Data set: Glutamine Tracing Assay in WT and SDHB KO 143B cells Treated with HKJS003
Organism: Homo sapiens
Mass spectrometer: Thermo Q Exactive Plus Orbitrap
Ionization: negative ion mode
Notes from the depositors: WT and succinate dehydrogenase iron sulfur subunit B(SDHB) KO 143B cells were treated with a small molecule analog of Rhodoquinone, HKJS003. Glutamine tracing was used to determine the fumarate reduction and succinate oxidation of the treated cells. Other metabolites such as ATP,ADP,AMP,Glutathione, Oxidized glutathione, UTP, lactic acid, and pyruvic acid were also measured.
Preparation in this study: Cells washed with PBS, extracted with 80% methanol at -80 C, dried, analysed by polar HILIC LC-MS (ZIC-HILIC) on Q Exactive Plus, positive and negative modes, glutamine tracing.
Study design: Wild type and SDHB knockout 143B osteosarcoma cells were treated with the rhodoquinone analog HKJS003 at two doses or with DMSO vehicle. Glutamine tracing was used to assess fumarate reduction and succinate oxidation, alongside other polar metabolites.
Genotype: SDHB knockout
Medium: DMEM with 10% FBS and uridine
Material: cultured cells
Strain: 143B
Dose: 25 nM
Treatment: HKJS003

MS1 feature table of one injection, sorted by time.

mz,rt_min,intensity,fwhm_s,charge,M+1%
120.019,7.83,1.5e5,19,-,-
96.055,7.83,1.5e5,29,-,-
191.093,7.83,1.4e5,14,-,-
164.082,7.83,1.4e5,29,-,-
199.073,7.83,1.4e5,13,-,-
135.067,7.83,1.3e5,20,-,-
188.093,7.83,1.3e5,13,-,-
89.013,7.83,1.3e5,20,-,-
158.035,7.83,1.3e5,4,-,-
76.003,7.83,1.1e5,13,-,-
107.037,7.83,1.1e5,7,-,-
137.046,7.83,1.0e5,4,-,-
148.062,7.83,1.0e5,13,-,-
98.035,7.83,9.9e4,12,-,-
140.071,7.83,8.6e4,23,-,-
153.030,7.83,7.6e4,7,-,-
238.010,7.83,7.4e4,10,-,-
190.062,7.83,7.4e4,9,-,-
146.965,7.83,7.3e4,6,-,-
94.040,7.83,7.1e4,6,-,-
99.044,7.83,6.4e4,11,-,-
227.069,7.83,6.2e4,4,-,-
300.130,7.83,6.0e4,8,-,-
268.096,7.83,6.0e4,4,-,-
238.085,7.83,6.0e4,4,-,-
248.115,7.83,5.6e4,4,-,-
221.067,7.83,5.5e4,4,-,-
231.089,7.83,5.4e4,6,-,-
271.095,7.83,5.4e4,10,-,-
248.071,7.83,5.1e4,17,-,-
273.111,7.83,4.6e4,4,-,-
226.084,7.83,4.6e4,3,-,-
302.073,7.83,7.0e4,9,-,-
553.129,7.83,5.4e4,7,1,47
449.139,7.83,4.6e4,7,-,-
270.111,7.83,4.6e4,6,-,-
200.053,7.85,3.4e5,10,-,-
133.991,7.85,2.8e5,40,-,-
400.132,7.85,2.1e5,7,1,13
281.073,7.85,2.0e5,9,1,13
358.136,7.85,1.4e5,9,-,-
185.118,7.85,1.3e5,58,-,-
491.233,7.85,7.2e4,14,1,21
172.142,7.85,7.1e4,13,-,-
80.010,7.85,6.1e4,17,-,-
303.055,7.85,6.1e4,9,-,-
278.981,7.85,5.4e4,7,-,-
414.083,7.85,5.3e4,9,-,-
277.033,7.85,5.1e4,11,-,-
241.072,7.85,4.6e4,6,-,-
292.017,7.86,2.4e5,10,-,-
293.029,7.86,1.2e5,8,-,-
378.137,7.86,1.1e5,8,1,35
686.100,7.86,5.4e4,10,-,-
245.095,7.86,5.0e4,9,-,-
203.028,7.88,2.6e5,10,-,-
212.054,7.88,2.3e5,11,-,-
347.075,7.88,2.1e5,11,1,18
158.043,7.88,2.0e5,11,-,-
412.088,7.88,1.4e5,8,-,-
249.109,7.88,1.3e5,10,-,-
275.065,7.88,1.2e5,7,-,-
194.049,7.88,1.2e5,10,-,-
374.094,7.88,1.2e5,10,1,10
256.120,7.88,9.4e4,11,-,-
422.114,7.88,8.7e4,9,1,21
175.072,7.88,8.6e4,13,-,-
340.071,7.88,8.3e4,9,-,-
137.986,7.88,8.2e4,19,-,-
413.085,7.88,7.9e4,8,-,-
329.139,7.88,7.8e4,9,-,-
140.033,7.88,7.6e4,14,-,-
665.121,7.88,7.5e4,14,-,-
151.039,7.88,6.2e4,17,-,-
353.095,7.88,4.6e4,9,-,-
501.195,7.88,4.5e4,10,-,-
305.104,7.88,2.0e5,10,-,-
119.047,7.90,1.1e5,16,-,-
135.011,7.90,7.2e4,11,-,-
207.012,7.90,6.9e4,9,-,-
155.107,7.90,5.7e4,10,-,-
331.556,7.90,5.2e4,7,-,-
259.079,7.90,5.0e4,10,-,-
664.119,7.90,2.8e5,11,-,-
547.170,7.90,2.6e5,16,-,-
295.103,7.90,1.5e5,7,-,-
546.173,7.90,7.6e4,17,-,-
445.083,7.90,4.9e4,27,-,-
211.083,7.92,2.9e5,14,-,-
149.035,7.92,7.4e4,10,-,-
217.119,7.92,7.3e4,10,-,-
298.097,7.92,6.4e4,9,-,-
463.094,7.93,6.2e4,17,-,-
144.056,7.95,3.5e5,29,-,-
160.051,7.95,3.3e5,14,-,-
78.958,7.95,3.1e5,6,-,-
119.060,7.95,2.0e5,13,-,-
118.055,7.95,1.8e5,7,-,-
135.030,7.95,1.8e5,7,-,-
138.030,7.95,1.8e5,6,-,-
94.029,7.95,1.7e5,61,-,-
191.057,7.95,1.5e5,16,-,-
159.030,7.95,1.5e5,10,-,-
174.078,7.95,1.5e5,13,-,-
271.103,7.95,1.4e5,7,-,-
199.062,7.95,1.4e5,10,-,-
169.051,7.95,1.4e5,13,-,-
94.003,7.95,1.4e5,6,-,-
204.089,7.95,1.3e5,17,-,-
115.014,7.95,1.3e5,6,-,-
162.030,7.95,1.3e5,4,-,-
135.019,7.95,1.3e5,10,-,-
176.046,7.95,1.2e5,7,-,-
177.041,7.95,1.2e5,17,-,-
172.070,7.95,1.1e5,6,-,-
172.051,7.95,1.1e5,10,-,-
176.082,7.95,1.0e5,10,-,-
213.078,7.95,9.3e4,27,-,-
185.046,7.95,9.3e4,11,-,-
220.084,7.95,9.1e4,4,-,-
218.068,7.95,8.3e4,6,-,-
167.057,7.95,7.4e4,17,-,-
180.077,7.95,6.9e4,14,-,-
197.083,7.95,6.7e4,13,-,-
548.173,7.95,6.6e4,19,-,-
153.030,7.95,6.3e4,10,-,-
122.071,7.95,6.1e4,6,-,-
191.067,7.95,5.8e4,9,-,-
227.068,7.95,5.7e4,6,-,-
265.121,7.95,5.5e4,6,-,-
226.085,7.95,4.8e4,4,-,-
312.047,7.95,1.3e5,6,-,-
499.148,7.95,5.3e4,16,-,-
76.003,7.97,1.6e5,6,-,-
200.057,7.97,1.4e5,7,-,-
98.035,7.97,1.2e5,7,-,-
100.984,7.97,1.2e5,30,-,-
149.054,7.97,9.6e4,6,-,-
188.093,7.97,8.3e4,14,-,-
199.133,7.97,7.3e4,24,-,-
164.115,7.97,7.2e4,29,-,-
147.055,7.97,6.8e4,16,-,-
219.088,7.97,6.8e4,6,-,-
144.019,7.97,6.7e4,6,-,-
79.029,7.97,5.9e4,6,-,-
125.023,8.00,9.7e4,21,-,-
307.115,8.00,9.0e4,10,1,10
85.998,8.00,7.9e4,27,-,-
131.044,8.00,7.4e4,6,-,-
144.066,8.00,6.3e4,9,-,-
417.189,8.00,6.1e4,23,-,-
283.114,8.00,4.5e4,9,-,-
349.162,8.00,9.0e4,10,-,-
334.126,8.02,3.4e5,9,1,13
119.034,8.02,3.1e5,30,-,-
359.120,8.02,1.4e5,11,-,-
110.071,8.02,1.1e5,16,-,-
155.058,8.02,8.9e4,13,-,-
228.990,8.02,7.3e4,18,-,-
397.116,8.02,5.9e4,14,-,-
227.992,8.02,6.2e4,14,-,-
192.988,8.04,3.0e5,13,-,-
162.077,8.04,2.6e5,11,-,-
181.027,8.04,2.2e5,13,-,-
319.091,8.04,1.3e5,13,-,-
346.128,8.04,9.6e4,12,-,-
126.055,8.04,9.0e4,29,-,-
142.040,8.04,8.2e4,6,-,-
120.069,8.04,6.5e4,6,-,-
169.086,8.04,6.4e4,21,-,-
473.240,8.04,5.7e4,10,1,25
250.145,8.04,4.9e4,6,-,-
450.092,8.04,4.7e4,11,-,-
436.160,8.05,2.8e5,11,-,-
320.101,8.05,2.0e5,10,-,-
411.166,8.05,1.2e5,11,1,15
228.064,8.05,8.6e4,10,-,-
693.263,8.05,7.7e4,10,1,26
575.199,8.05,7.7e4,9,1,19
644.269,8.05,6.6e4,9,1,21
318.116,8.05,6.1e4,10,-,-
143.034,8.07,2.7e5,30,-,-
125.000,8.07,2.6e5,11,-,-
117.020,8.07,1.6e5,6,-,-
93.045,8.07,1.6e5,14,-,-
225.061,8.07,1.2e5,26,-,-
95.013,8.07,9.8e4,20,-,-
213.017,8.07,8.9e4,11,-,-
241.072,8.07,8.6e4,10,-,-
442.125,8.07,8.6e4,9,-,-
180.059,8.07,7.9e4,21,-,-
418.149,8.07,5.4e4,13,-,-
311.110,8.07,4.7e4,10,-,-
513.199,8.07,1.3e5,9,1,20
305.125,8.07,1.1e5,7,-,-
317.112,8.07,8.3e4,10,-,-
316.117,8.09,2.8e5,12,1,12
230.019,8.09,1.5e5,10,-,-
167.011,8.09,1.3e5,11,-,-
282.066,8.09,1.3e5,20,-,-
76.003,8.09,1.2e5,9,-,-
103.998,8.09,1.1e5,31,-,-
97.028,8.09,8.3e4,23,-,-
72.992,8.09,8.3e4,17,-,-
300.086,8.09,8.0e4,10,-,-
282.092,8.09,7.9e4,10,-,-
99.044,8.09,7.6e4,13,-,-
213.149,8.09,6.0e4,6,-,-
295.043,8.09,5.2e4,13,-,-
199.097,8.09,5.1e4,10,-,-
237.050,8.09,4.9e4,10,-,-
437.163,8.09,4.7e4,13,-,-
428.215,8.09,1.5e5,13,-,-
346.068,8.09,6.9e4,10,-,-
329.123,8.09,5.1e4,5,-,-
325.126,8.11,2.2e5,11,-,-
131.045,8.11,2.2e5,14,-,-
129.018,8.11,8.1e4,20,-,-
288.076,8.11,6.4e4,10,-,-
313.123,8.11,6.1e4,11,-,-
376.138,8.11,4.8e4,11,-,-
331.132,8.12,2.4e5,9,-,-
666.279,8.14,1.9e5,6,1,18
176.056,8.14,1.3e5,13,-,-
402.165,8.14,1.1e5,9,-,-
638.214,8.14,1.1e5,9,1,24
83.013,8.14,9.7e4,28,-,-
141.091,8.14,8.3e4,29,-,-
111.008,8.14,6.4e4,7,-,-
246.076,8.14,5.4e4,10,-,-
144.110,8.14,4.9e4,6,-,-
360.070,8.14,4.7e4,13,-,-
403.195,8.14,7.3e4,13,1,18
304.071,8.16,2.7e5,9,-,-
194.083,8.16,2.3e5,11,-,-
152.052,8.16,1.7e5,6,-,-
112.039,8.16,1.7e5,151,-,-
209.094,8.16,1.5e5,11,-,-
427.127,8.16,1.4e5,12,1,16
408.172,8.16,1.1e5,8,-,-
349.047,8.16,9.7e4,10,-,-
223.028,8.16,4.9e4,4,-,-
365.115,8.16,4.7e4,7,-,-
555.155,8.17,7.2e4,10,-,-
584.238,8.17,5.5e4,7,-,-
425.147,8.17,5.3e4,8,-,-
131.090,8.18,2.2e5,72,-,-
464.179,8.18,2.2e5,18,-,-
502.176,8.18,1.6e5,8,-,-
165.019,8.18,1.6e5,25,-,-
124.020,8.18,9.6e4,8,-,-
126.055,8.18,9.2e4,10,-,-
333.060,8.18,6.3e4,30,-,-
278.982,8.18,4.7e4,6,-,-
556.174,8.19,8.1e4,8,-,-
382.049,8.19,7.9e4,8,-,-
347.052,8.19,5.1e4,13,-,-
286.061,8.21,2.5e5,11,1,7
383.100,8.21,2.4e5,8,1,13
166.017,8.21,1.2e5,6,-,-
273.000,8.21,9.6e4,14,-,-
305.065,8.21,8.9e4,13,-,-
110.975,8.21,7.9e4,6,-,-
245.078,8.21,7.6e4,11,-,-
119.072,8.21,7.4e4,21,-,-
239.077,8.21,7.4e4,10,-,-
528.108,8.21,6.4e4,7,1,56
241.012,8.21,6.1e4,10,-,-
382.104,8.21,5.9e4,9,-,-
501.179,8.21,5.4e4,7,-,-
250.095,8.21,5.1e4,10,-,-
407.080,8.21,4.8e4,10,-,-
364.093,8.21,9.4e4,13,-,-
506.125,8.21,6.4e4,7,-,-
150.078,8.23,2.3e5,16,-,-
191.019,8.23,2.1e5,17,-,-
392.158,8.23,1.4e5,14,-,-
447.126,8.23,1.0e5,9,-,-
236.078,8.23,8.3e4,3,-,-
340.122,8.23,8.2e4,11,-,-
418.001,8.23,6.3e4,14,-,-
240.120,8.23,5.8e4,4,-,-
273.111,8.23,5.8e4,8,-,-
272.008,8.23,5.7e4,6,-,-
327.191,8.23,5.7e4,17,-,-
231.089,8.23,5.1e4,4,-,-
283.192,8.23,4.7e4,4,-,-
277.095,8.23,4.5e4,4,-,-
222.080,8.24,6.0e4,6,-,-
222.074,8.26,1.5e5,6,1,8
363.161,8.26,1.1e5,17,-,-
464.141,8.26,1.1e5,8,-,-
286.978,8.26,8.4e4,16,-,-
516.147,8.26,7.6e4,11,-,-
363.062,8.26,6.2e4,14,-,-
298.142,8.26,5.5e4,7,-,-
323.169,8.26,5.1e4,4,-,-
299.025,8.26,5.0e4,4,-,-
452.137,8.26,5.0e4,16,-,-
432.130,8.26,4.7e4,7,-,-
408.012,8.26,4.6e4,11,-,-
226.003,8.26,4.6e4,4,-,-
540.022,8.26,4.5e4,4,-,-
74.023,8.28,3.6e5,7,-,-
184.062,8.28,3.5e5,7,-,-
125.035,8.28,3.5e5,10,-,-
216.089,8.28,3.4e5,10,-,-
125.003,8.28,3.2e5,14,-,-
116.024,8.28,3.1e5,10,-,-
214.073,8.28,3.0e5,10,-,-
133.064,8.28,2.7e5,13,-,-
108.056,8.28,2.6e5,6,-,-
96.008,8.28,2.6e5,21,-,-
161.082,8.28,2.4e5,4,-,-
201.078,8.28,2.3e5,14,-,-
221.077,8.28,2.0e5,10,-,-
219.064,8.28,1.8e5,13,-,-
255.100,8.28,1.5e5,6,-,-
229.084,8.28,1.3e5,10,-,-
127.014,8.28,1.3e5,8,-,-
195.033,8.28,1.3e5,14,-,-
252.101,8.28,1.2e5,7,-,-
232.084,8.28,1.1e5,8,-,-
321.123,8.28,1.1e5,13,-,-
285.114,8.28,1.0e5,4,-,-
227.105,8.28,1.0e5,6,-,-
135.019,8.28,9.9e4,8,-,-
335.096,8.28,9.6e4,16,-,-
72.008,8.28,7.9e4,7,-,-
515.151,8.28,7.8e4,16,-,-
257.116,8.28,7.2e4,4,-,-
362.071,8.28,6.6e4,10,-,-
344.146,8.28,6.5e4,4,-,-
234.100,8.28,6.1e4,4,-,-
298.066,8.28,5.9e4,4,-,-
283.096,8.28,5.5e4,4,-,-
464.217,8.28,5.5e4,4,-,-
514.153,8.28,1.3e5,13,-,-
542.059,8.28,1.1e5,13,-,-
486.088,8.28,5.1e4,13,1,50
815.183,8.30,3.5e5,11,-,-
87.044,8.30,3.4e5,65,-,-
210.078,8.30,3.3e5,10,-,-
108.011,8.30,3.3e5,14,-,-
119.024,8.30,3.1e5,13,-,-
153.078,8.30,3.1e5,14,-,-
164.071,8.30,2.8e5,153,-,-
111.055,8.30,2.8e5,14,-,-
277.088,8.30,2.7e5,10,-,-
158.046,8.30,2.7e5,11,-,-
117.020,8.30,2.4e5,7,-,-
146.058,8.30,2.3e5,13,-,-
204.089,8.30,1.9e5,7,-,-
237.089,8.30,1.8e5,6,-,-
150.072,8.30,1.8e5,10,-,-
105.063,8.30,1.8e5,16,-,-
103.047,8.30,1.7e5,17,-,-
507.151,8.30,1.7e5,11,-,-
180.066,8.30,1.5e5,13,-,-
361.073,8.30,1.5e5,11,-,-
97.110,8.30,1.5e5,8,-,-
264.101,8.30,1.1e5,4,-,-
192.052,8.30,1.1e5,6,-,-
480.203,8.30,1.0e5,16,-,-
238.085,8.30,9.4e4,4,-,-
172.070,8.30,9.1e4,6,-,-
283.075,8.30,8.9e4,10,-,-
304.150,8.30,8.8e4,4,-,-
266.116,8.30,7.9e4,6,-,-
466.141,8.30,7.7e4,10,-,-
259.095,8.30,7.2e4,4,-,-
233.104,8.30,6.9e4,4,-,-
312.122,8.30,6.9e4,4,-,-
250.085,8.30,6.8e4,4,-,-
276.101,8.30,6.8e4,6,-,-
226.084,8.30,6.6e4,4,-,-
227.068,8.30,6.2e4,7,-,-
543.045,8.31,7.5e4,13,1,42
665.069,8.31,4.5e4,11,-,-
152.046,8.33,3.1e5,7,-,-
77.027,8.33,1.3e5,8,-,-
343.109,8.33,1.3e5,17,-,-
257.078,8.33,1.1e5,10,-,-
114.035,8.33,1.0e5,11,-,-
99.044,8.33,8.8e4,18,-,-
665.096,8.33,8.2e4,14,-,-
225.149,8.33,5.7e4,6,-,-
375.950,8.33,5.4e4,13,-,-
284.062,8.33,5.1e4,4,-,-
136.056,8.35,2.9e5,13,-,-
152.055,8.35,2.5e5,11,-,-
152.097,8.35,2.3e5,10,-,-
275.089,8.35,9.6e4,13,-,-
297.973,8.35,8.5e4,14,-,-
301.066,8.35,7.7e4,4,-,-
253.084,8.35,7.3e4,8,-,-
295.094,8.35,7.3e4,18,-,-
227.001,8.35,6.6e4,4,-,-
344.147,8.35,6.3e4,4,-,-
268.109,8.35,5.3e4,7,-,-
